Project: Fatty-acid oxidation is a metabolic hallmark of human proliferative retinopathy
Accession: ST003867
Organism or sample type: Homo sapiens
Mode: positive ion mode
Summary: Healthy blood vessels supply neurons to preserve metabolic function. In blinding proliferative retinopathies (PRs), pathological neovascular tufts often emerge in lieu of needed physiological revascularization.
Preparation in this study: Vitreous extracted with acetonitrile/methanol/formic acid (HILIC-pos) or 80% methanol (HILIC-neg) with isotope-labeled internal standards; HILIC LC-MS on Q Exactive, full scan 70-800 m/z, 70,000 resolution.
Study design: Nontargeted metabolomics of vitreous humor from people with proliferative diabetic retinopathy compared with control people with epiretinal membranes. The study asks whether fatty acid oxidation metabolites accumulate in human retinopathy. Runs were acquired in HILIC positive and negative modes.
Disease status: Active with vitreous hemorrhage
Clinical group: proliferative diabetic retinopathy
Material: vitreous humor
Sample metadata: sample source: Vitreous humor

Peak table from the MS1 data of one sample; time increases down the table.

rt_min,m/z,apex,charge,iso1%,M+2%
2.01,625.265,1.6e5,-,-,-
2.01,395.363,1.6e5,-,-,-
2.01,364.342,1.6e5,-,-,-
2.01,347.315,1.6e5,-,-,-
2.01,341.158,1.6e5,-,-,-
2.01,236.222,1.4e5,-,-,-
2.02,97.101,9.2e5,-,-,-
2.02,80.049,7.8e5,-,-,-
2.02,333.300,7.1e5,-,-,-
2.02,101.096,4.4e5,-,-,-
2.02,337.329,4.2e5,-,-,-
2.02,381.001,4.1e5,-,-,-
2.02,82.065,3.5e5,-,-,-
2.02,212.201,3.4e5,-,-,-
2.02,229.120,3.3e5,-,-,-
2.02,208.191,3.1e5,-,-,-
2.02,297.133,3.1e5,-,-,-
2.02,182.962,2.6e5,-,-,-
2.02,453.188,2.3e5,-,-,-
2.02,431.206,2.3e5,-,-,-
2.02,200.972,2.0e5,-,-,-
2.02,376.318,1.7e5,-,-,-
2.02,319.299,1.4e5,-,-,-
2.02,451.164,1.3e5,-,-,-
2.02,331.139,1.3e5,-,-,-
2.03,352.321,1.2e6,1,22,-
2.03,223.988,1.0e6,-,-,-
2.03,448.233,9.9e5,1,27,-
2.03,256.263,9.6e5,-,-,-
2.03,167.020,8.7e5,-,-,-
2.03,149.060,7.6e5,-,-,-
2.03,339.974,5.2e5,-,-,-
2.03,118.086,4.8e5,-,-,-
2.03,350.326,3.4e5,-,-,-
2.03,319.129,3.2e5,-,-,-
2.03,331.175,3.1e5,-,-,-
2.03,287.110,2.8e5,-,-,-
2.03,200.043,2.5e5,-,-,-
2.03,599.250,2.1e5,-,-,-
2.03,288.180,1.8e5,-,-,-
2.03,420.233,1.6e5,-,-,-
2.03,247.154,1.4e5,-,-,-
2.04,319.284,1.1e6,1,16,-
2.04,188.128,9.5e5,-,-,-
2.04,228.232,8.0e5,-,-,-
2.04,142.123,6.9e5,-,-,-
2.04,336.311,5.9e5,-,-,-
2.04,348.201,5.7e5,-,-,-
2.04,152.107,5.5e5,-,-,-
2.04,333.030,2.0e5,-,-,-
2.05,227.128,1.1e6,-,-,-
2.05,125.096,1.1e6,-,-,-
2.05,255.123,7.3e5,-,-,-
2.05,151.096,3.3e5,-,-,-
2.05,291.253,2.7e5,-,-,-
2.05,237.112,2.6e5,-,-,-
2.05,406.243,2.5e5,-,-,-
2.05,173.117,1.9e5,-,-,-
2.05,350.305,1.8e5,-,-,-
2.05,178.086,1.7e5,-,-,-
2.05,369.190,1.3e5,-,-,-
2.06,141.091,1.7e6,1,9,-
2.06,139.075,1.7e6,-,-,-
2.06,111.080,1.7e6,-,-,-
2.06,336.326,1.6e6,-,-,-
2.06,109.065,1.4e6,-,-,-
2.06,343.259,1.3e6,-,-,-
2.06,179.106,1.3e6,-,-,-
2.06,167.107,1.3e6,-,-,-
2.06,583.255,1.2e6,1,37,-
2.06,165.091,1.1e6,-,-,-
2.06,139.112,1.1e6,-,-,-
2.06,315.134,1.0e6,1,21,-
2.06,172.169,8.9e5,-,-,-
2.06,304.175,8.9e5,-,-,-
2.06,181.122,8.3e5,-,-,-
2.06,127.075,8.0e5,-,-,-
2.06,171.101,7.9e5,-,-,-
2.06,345.275,7.6e5,-,-,-
2.06,151.112,7.4e5,-,-,-
2.06,251.128,7.2e5,-,-,-
2.06,267.159,7.2e5,-,-,-
2.06,209.117,7.1e5,-,-,-
2.06,197.117,7.0e5,-,-,-
2.06,195.101,6.8e5,-,-,-
2.06,223.133,6.6e5,-,-,-
2.06,213.112,6.4e5,-,-,-
2.06,287.149,6.1e5,-,-,-
2.06,181.086,6.1e5,-,-,-
2.06,253.143,6.0e5,-,-,-
2.06,225.148,5.9e5,-,-,-
2.06,283.154,5.8e5,-,-,-
2.06,235.190,5.8e5,-,-,-
2.06,165.102,5.6e5,-,-,-
2.06,394.352,5.6e5,-,-,-
2.06,167.070,5.5e5,-,-,-
2.06,131.070,5.4e5,-,-,-
2.06,277.237,5.1e5,-,-,-
2.06,185.117,5.0e5,-,-,-
2.06,241.143,4.8e5,-,-,-
